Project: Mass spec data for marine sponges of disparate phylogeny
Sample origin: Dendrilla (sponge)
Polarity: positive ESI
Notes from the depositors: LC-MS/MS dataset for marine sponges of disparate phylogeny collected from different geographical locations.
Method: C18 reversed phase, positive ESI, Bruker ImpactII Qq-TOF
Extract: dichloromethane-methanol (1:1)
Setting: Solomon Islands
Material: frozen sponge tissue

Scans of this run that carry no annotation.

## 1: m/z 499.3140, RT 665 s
151.1474 <5>, 499.3140 <100>

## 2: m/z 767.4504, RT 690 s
116.0706 <22>, 383.2191 <13>, 384.2296 <100>, 385.2333 <24>, 386.2276 <27>, 387.2318 <5>, 767.4487 <4>

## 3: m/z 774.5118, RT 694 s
184.0731 <4>, 366.2610 <82>, 367.2645 <16>, 386.2283 <5>, 431.2399 <100>, 432.2435 <26>, 433.2469 <4>

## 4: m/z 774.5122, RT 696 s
184.0733 <5>, 366.2612 <83>, 367.2648 <17>, 386.2299 <5>, 431.2405 <100>, 432.2427 <25>, 433.2487 <4>

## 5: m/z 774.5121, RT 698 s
184.0734 <6>, 366.2616 <78>, 367.2645 <17>, 375.2516 <14>, 386.2286 <5>, 431.2409 <100>, 432.2435 <26>, 433.2479 <4>

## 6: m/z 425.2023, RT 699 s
99.0438 <100>, 100.0470 <5>, 291.1886 <13>, 327.1656 <29>, 328.1693 <5>, 329.1630 <10>, 382.2153 <6>, 425.2024 <54>

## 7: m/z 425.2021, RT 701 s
99.0439 <100>, 100.0475 <6>, 291.1887 <14>, 327.1653 <34>, 328.1682 <7>, 329.1629 <10>, 425.2017 <60>

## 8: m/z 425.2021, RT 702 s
99.0438 <100>, 100.0471 <5>, 248.1465 <4>, 291.1889 <14>, 327.1652 <27>, 328.1682 <5>, 329.1627 <8>, 425.2022 <44>

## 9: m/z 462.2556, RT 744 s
95.0855 <4>, 157.1016 <4>, 175.1119 <6>, 176.1149 <6>, 213.0847 <5>, 214.0897 <4>, 346.2744 <5>, 409.2519 <12>, 427.2610 <6>, 441.2799 <8>, 459.2898 <8>, 460.2594 <100>, 462.2573 <42>

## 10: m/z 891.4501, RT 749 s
402.2269 <24>, 515.2248 <100>, 516.2285 <29>, 517.2308 <5>

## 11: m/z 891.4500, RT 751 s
402.2274 <23>, 515.2253 <100>, 516.2289 <27>, 517.2318 <5>

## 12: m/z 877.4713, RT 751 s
191.1797 <7>, 385.2354 <38>, 386.2384 <9>, 388.2486 <5>, 515.2258 <100>, 516.2294 <27>, 517.2321 <5>, 877.4731 <6>

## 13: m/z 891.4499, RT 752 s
402.2275 <19>, 515.2252 <100>, 516.2287 <28>, 517.2311 <5>

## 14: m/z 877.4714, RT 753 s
191.1791 <7>, 325.2136 <5>, 385.2350 <40>, 386.2386 <9>, 515.2254 <100>, 516.2291 <29>, 517.2318 <5>, 877.4709 <5>

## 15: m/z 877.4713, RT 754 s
191.1795 <5>, 325.2138 <8>, 385.2349 <39>, 386.2376 <10>, 515.2250 <100>, 516.2289 <25>, 517.2310 <5>, 877.4722 <5>

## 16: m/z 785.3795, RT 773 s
384.2290 <7>, 385.2339 <100>, 386.2373 <25>, 421.1341 <18>, 423.1327 <18>

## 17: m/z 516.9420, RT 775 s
143.0254 <27>, 144.0324 <7>, 145.0223 <7>, 171.0203 <9>, 179.0020 <52>, 180.9992 <25>, 206.9969 <38>, 208.9943 <20>, 242.9736 <100>, 243.9773 <9>, 244.9708 <76>, 245.9737 <5>, 246.9673 <15>, 514.9443 <5>, 515.2228 <5>, 516.9421 <11>

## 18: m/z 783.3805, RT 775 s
384.2292 <5>, 385.2345 <100>, 386.2378 <22>, 421.1348 <20>, 423.1328 <16>

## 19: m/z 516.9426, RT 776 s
143.0255 <27>, 144.0323 <6>, 145.0227 <5>, 171.0204 <7>, 179.0021 <55>, 180.9994 <23>, 206.9974 <39>, 208.9944 <19>, 242.9738 <100>, 243.9773 <9>, 244.9707 <85>, 245.9749 <6>, 246.9680 <12>, 255.9518 <4>, 257.9480 <4>, 514.9456 <5>, 515.2243 <5>, 516.9417 <12>

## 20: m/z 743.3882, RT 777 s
123.1167 <9>, 137.1322 <4>, 149.1321 <5>, 224.9905 <8>, 226.9887 <8>, 255.2107 <6>, 283.2056 <35>, 284.2100 <7>, 303.2319 <6>, 363.1315 <12>, 365.1300 <10>, 380.2789 <15>, 385.2346 <100>, 386.2380 <21>

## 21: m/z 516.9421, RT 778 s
143.0257 <28>, 144.0321 <6>, 145.0227 <5>, 171.0208 <9>, 179.0025 <53>, 180.0058 <4>, 180.9994 <23>, 206.9975 <42>, 208.9941 <24>, 242.9741 <100>, 243.9769 <11>, 244.9712 <86>, 245.9749 <7>, 246.9690 <14>, 255.9520 <5>, 257.9492 <4>, 272.9787 <4>, 274.9750 <4>, 514.9448 <6>, 515.2255 <7>, 516.9431 <12>

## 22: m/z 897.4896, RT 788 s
191.1795 <29>, 379.1270 <4>, 381.1254 <5>, 401.1090 <9>, 403.1064 <4>, 413.2298 <12>, 442.2933 <7>, 458.2867 <5>, 461.1304 <12>, 463.1276 <6>, 471.3015 <20>, 472.3044 <5>, 505.2704 <7>, 533.2728 <23>, 534.2755 <7>, 837.4691 <100>, 838.4725 <52>, 839.4759 <17>, 880.5129 <5>, 897.4910 <21>

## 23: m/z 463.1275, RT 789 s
105.0701 <5>, 123.1173 <5>, 267.2117 <5>, 306.2069 <4>, 388.2850 <13>, 401.1094 <83>, 402.1128 <21>, 403.1076 <100>, 404.1110 <21>, 420.3117 <15>, 461.1308 <11>, 463.1292 <14>

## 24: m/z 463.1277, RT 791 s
123.1164 <5>, 388.2852 <6>, 401.1084 <92>, 402.1121 <22>, 403.1065 <100>, 404.1102 <21>, 420.3111 <6>, 461.1298 <13>, 463.1278 <17>

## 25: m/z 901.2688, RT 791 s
123.1166 <6>, 381.1248 <20>, 382.1287 <6>, 401.1085 <76>, 402.1124 <16>, 403.1065 <73>, 404.1097 <14>, 461.1299 <100>, 462.1334 <24>, 463.1282 <94>, 464.1313 <21>, 837.4695 <8>, 838.4733 <5>

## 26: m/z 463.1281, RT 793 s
123.1164 <4>, 401.1079 <89>, 402.1115 <23>, 403.1061 <100>, 404.1098 <21>, 420.3099 <4>, 461.1293 <11>, 463.1274 <17>

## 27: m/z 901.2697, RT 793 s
123.1165 <6>, 379.1265 <5>, 381.1243 <22>, 382.1277 <7>, 401.1080 <78>, 402.1113 <17>, 403.1061 <72>, 404.1095 <13>, 461.1292 <100>, 462.1324 <24>, 463.1273 <94>, 464.1304 <21>, 837.4683 <5>

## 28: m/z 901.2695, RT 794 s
123.1164 <7>, 379.1263 <4>, 381.1243 <21>, 382.1277 <8>, 401.1079 <80>, 402.1115 <17>, 403.1060 <73>, 404.1095 <14>, 461.1292 <100>, 462.1325 <24>, 463.1275 <95>, 464.1306 <19>, 837.4683 <4>

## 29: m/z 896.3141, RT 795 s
123.1165 <39>, 240.9855 <6>, 242.9836 <6>, 379.1262 <99>, 380.1298 <21>, 381.1243 <92>, 382.1277 <18>, 401.1082 <82>, 402.1117 <9>, 403.1062 <14>, 456.1737 <5>, 458.1718 <4>, 461.1290 <100>, 462.1326 <12>, 463.1271 <17>, 837.4681 <13>, 838.4719 <7>

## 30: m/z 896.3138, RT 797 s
123.1165 <36>, 240.9854 <5>, 242.9835 <5>, 379.1262 <95>, 380.1298 <20>, 381.1245 <91>, 382.1279 <17>, 401.1082 <79>, 402.1114 <9>, 403.1065 <13>, 456.1738 <5>, 458.1723 <4>, 461.1292 <100>, 462.1324 <13>, 463.1274 <16>, 837.4686 <14>, 838.4716 <7>
